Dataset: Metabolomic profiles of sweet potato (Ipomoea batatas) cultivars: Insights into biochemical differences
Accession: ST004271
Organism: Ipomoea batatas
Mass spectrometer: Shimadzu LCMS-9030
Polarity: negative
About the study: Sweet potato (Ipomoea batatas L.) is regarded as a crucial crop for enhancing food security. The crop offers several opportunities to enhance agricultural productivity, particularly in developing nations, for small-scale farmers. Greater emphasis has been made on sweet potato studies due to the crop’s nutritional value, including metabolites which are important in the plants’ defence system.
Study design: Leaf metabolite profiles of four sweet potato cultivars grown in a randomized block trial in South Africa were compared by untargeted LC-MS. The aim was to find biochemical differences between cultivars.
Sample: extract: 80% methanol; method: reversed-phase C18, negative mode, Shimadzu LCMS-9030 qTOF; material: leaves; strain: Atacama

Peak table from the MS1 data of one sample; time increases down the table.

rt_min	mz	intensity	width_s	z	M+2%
0.82	423.0774	1.0e3	5	-	-
0.83	645.1890	1.3e3	7	-	-
0.83	471.0764	1.1e3	10	-	-
0.83	459.0452	1.4e3	9	-	-
0.84	347.0591	1.7e3	3	-	-
0.85	435.9952	2.4e3	10	-	-
0.85	365.0793	1.1e3	1	-	-
0.85	303.0400	1.5e3	1	-	-
0.85	469.0672	1.1e3	10	-	-
0.85	462.1549	9.9e2	11	-	-
0.86	467.0501	1.6e3	8	-	-
0.86	447.9955	1.5e3	8	-	-
0.86	475.1670	9.9e2	9	-	-
0.87	312.0951	2.5e3	9	-	-
0.87	390.9904	1.2e3	10	-	-
0.87	133.0503	2.5e3	7	-	-
0.87	390.0265	1.5e3	4	-	-
0.87	147.0659	1.1e3	7	-	-
0.88	379.0337	1.3e3	7	-	-
0.88	290.9813	1.4e3	16	-	-
0.88	536.1133	1.3e3	7	-	-
0.88	389.9902	3.8e3	10	-	-
0.88	392.0011	1.5e3	2	-	-
0.89	311.0063	1.3e3	14	-	-
0.89	345.9637	1.3e3	10	-	-
0.90	333.9630	1.5e3	14	-	-
0.90	243.0574	1.2e3	4	-	-
0.90	277.0928	1.1e3	7	-	-
0.90	449.0342	2.9e3	10	-	-
0.90	275.0179	1.2e3	14	-	-
0.91	359.0987	4.3e3	8	-	-
0.92	347.0975	1.0e3	8	-	-
0.92	457.0665	1.2e3	9	-	-
0.92	450.0345	1.1e3	10	-	-
0.92	163.0397	1.0e3	5	-	-
0.93	289.9368	1.4e3	13	-	-
0.93	360.1021	1.2e3	5	-	-
0.93	436.0321	1.4e3	10	-	-
0.93	301.0931	1.2e3	7	-	-
0.94	379.1061	1.4e3	9	-	-
0.94	193.0558	1.5e3	4	-	-
0.94	355.1250	1.3e3	7	-	-
0.95	372.1025	2.2e3	15	-	-
0.96	381.0135	1.6e3	13	-	-
0.96	284.0599	1.0e3	7	-	-
0.96	501.1469	1.7e3	9	-	-
0.96	309.1187	1.4e3	10	-	-
0.97	243.0524	1.4e3	6	-	-
0.97	259.0434	1.5e3	21	-	-
0.98	219.0512	1.2e3	9	-	-
0.98	507.1364	1.1e3	12	-	-
0.98	127.0033	1.6e3	9	-	-
0.99	491.1415	1.2e3	10	-	-
0.99	331.0674	2.8e3	10	-	-
1.00	373.0752	1.0e3	11	-	-
1.02	379.0519	1.2e3	6	-	-
1.02	273.9787	1.2e3	14	-	-
1.02	411.0785	1.8e3	10	-	-
1.04	116.9281	2.6e3	23	-	-
1.04	193.0536	1.4e3	5	-	-
1.04	397.0618	1.8e3	7	-	-
1.04	430.0928	1.4e3	12	-	-
1.06	409.0113	1.2e3	8	-	-
1.06	300.0210	1.2e3	11	-	-
1.06	345.0831	3.4e3	11	-	-
1.06	395.0293	2.4e3	12	-	-
1.06	137.0241	1.3e3	9	-	-
1.06	423.0593	1.2e3	10	-	-
1.06	254.9916	1.1e3	13	-	-
1.06	193.0511	9.8e2	1	-	-
1.07	335.0546	2.1e3	11	-	-
1.07	274.9996	1.5e3	13	-	-
1.08	193.0516	1.3e3	14	-	-
1.08	286.0392	1.1e3	9	-	-
1.09	309.1164	1.0e3	10	-	-
1.10	371.0624	2.0e3	19	-	-
1.10	566.1250	1.5e3	14	-	-
1.11	273.0020	3.9e3	12	-	-
1.11	232.0591	1.8e3	6	-	-
1.13	385.0990	1.0e3	7	-	-
1.15	315.0724	2.6e3	18	-	-
1.16	147.0659	1.3e3	8	-	-
1.17	131.0347	2.5e3	7	-	-
1.18	341.0875	3.1e3	16	-	-
1.20	112.9853	9.9e2	10	-	-
1.22	333.0830	1.0e3	8	-	-
1.26	504.1448	1.8e3	12	-	-
1.26	437.0704	1.3e3	5	-	-
1.28	431.1195	1.2e3	8	-	-
1.28	391.0649	2.0e3	5	-	-
1.28	353.2227	1.1e3	2	-	-
1.30	420.1453	1.6e3	16	-	-
1.30	467.0512	1.3e3	9	-	-
1.30	436.0111	1.3e3	23	-	-
1.32	567.1344	1.0e3	13	-	-
1.33	495.9947	2.3e3	20	-	-
1.33	477.9561	1.5e3	9	-	-
1.34	479.9534	1.1e3	5	-	-
1.34	480.9667	1.0e3	18	-	-
1.35	496.9972	1.1e3	4	-	-
1.35	353.5590	1.5e3	1	-	-
1.35	441.9773	1.2e3	12	-	-
1.36	353.6567	1.2e3	2	-	-
1.37	218.1034	4.0e3	9	-	-
1.37	473.0396	3.4e3	21	-	-
1.38	433.0996	2.0e3	12	1	-
1.38	489.0147	1.1e3	4	-	-
1.38	411.0468	2.3e3	23	-	-
1.38	767.1218	1.2e3	8	-	-
1.39	391.0445	3.8e3	20	-	-
1.39	467.0525	1.2e3	3	-	-
1.39	479.9593	1.0e3	3	-	-
1.39	422.0749	9.9e2	7	-	-
1.39	493.0061	1.2e3	14	-	-
1.40	354.7888	9.9e2	14	-	-
1.40	373.0023	1.4e3	15	-	-
1.40	353.3640	1.0e3	4	-	-
1.40	353.7212	1.4e3	3	-	-
1.40	354.4334	1.3e3	12	-	-
1.41	353.4152	1.2e3	2	-	-
1.42	421.0733	3.0e3	21	-	-
1.42	391.0658	9.8e2	3	-	-
1.42	567.0982	1.0e3	11	-	-
1.43	367.0672	1.0e3	17	-	-
1.43	135.0449	1.9e3	17	-	-
1.43	279.1086	1.9e3	10	-	-
1.44	354.6338	9.9e2	13	-	-
1.44	724.1830	4.1e3	12	-	-
1.44	437.0416	2.5e3	22	-	-
1.44	545.1164	1.2e3	12	-	-
1.45	465.0682	1.9e3	18	-	-
1.45	354.3444	1.7e3	9	-	-
1.45	354.4580	1.3e3	13	-	-
1.46	353.3893	1.8e3	7	-	-
1.46	353.0083	1.5e3	2	-	-
1.46	354.3897	1.3e3	16	-	-
1.46	179.0348	2.9e3	14	-	-
1.46	354.3660	1.3e3	15	-	-
1.46	354.5404	1.1e3	8	-	-
1.46	356.0983	3.0e3	15	-	-
1.46	354.7468	1.3e3	7	-	-
1.46	752.1512	1.1e3	17	-	-
1.47	354.2086	1.5e3	15	-	-
1.47	203.0825	2.5e3	9	-	-
1.47	353.8327	1.6e3	11	-	-
1.47	725.1845	1.5e3	11	-	-
1.47	354.4105	1.4e3	14	-	-
1.47	354.5138	1.2e3	13	-	-
1.47	354.4836	1.2e3	16	-	-
1.47	467.0491	1.2e3	8	-	-
1.47	354.6598	1.0e3	16	-	-
1.48	353.4580	1.8e3	10	-	-
1.48	481.0012	1.1e3	13	-	-
1.48	719.1154	1.0e3	9	-	-
1.48	353.9435	1.4e3	8	-	-
1.48	353.4156	1.2e3	2	-	-
1.49	353.7686	1.6e3	4	-	-
1.49	354.0539	1.3e3	9	-	-
1.49	354.8128	1.0e3	13	-	-
1.49	452.0605	2.5e3	17	1	-
1.49	705.1686	1.6e3	14	1	-
1.50	353.6565	1.9e3	8	-	-
1.50	353.3304	1.8e3	7	-	-
1.50	354.3020	1.7e3	14	1	-
1.50	715.1710	2.2e3	10	-	-
1.50	763.1031	1.5e3	11	-	-
1.50	354.2771	1.3e3	16	-	-
1.50	767.1211	1.2e3	7	-	-
1.50	782.0777	1.1e3	14	-	-
1.51	731.1705	3.9e3	13	1	-
1.51	353.4852	2.6e3	11	-	-
1.51	353.4294	1.2e3	9	-	-
1.51	364.0171	9.8e2	14	-	-
1.51	452.0057	3.2e3	21	-	-
1.51	751.1482	2.7e3	17	-	-
1.51	762.1052	1.9e3	13	-	-
1.51	354.7200	1.1e3	10	-	-
1.51	353.5546	2.4e3	8	-	-
1.51	353.3670	1.4e3	11	-	-
1.51	352.0774	1.2e3	2	-	-
1.52	351.0727	1.6e3	20	-	-
1.52	354.2320	1.3e3	16	-	-
1.52	354.3260	1.4e3	7	-	-
1.52	353.7876	1.3e3	10	-	-
1.52	354.7468	1.3e3	7	1	-
1.52	435.0700	1.1e3	14	-	-
1.53	499.0181	1.1e3	17	-	-
1.53	354.6900	1.0e3	10	-	-
1.54	367.0162	3.4e3	7	-	-
1.54	391.0130	1.2e3	18	-	-
1.54	353.4161	1.0e3	2	-	-
1.54	353.7217	1.7e3	3	-	-
1.54	258.9919	1.0e3	12	-	-
1.55	455.0153	2.6e3	20	1	-
1.55	444.9814	1.2e3	18	-	-
1.56	774.1003	1.6e3	16	-	-
1.56	442.9841	1.6e3	24	-	-
1.57	387.0005	1.8e3	9	-	-
1.59	353.0481	1.7e3	4	-	-
1.59	479.9521	1.2e3	9	-	-
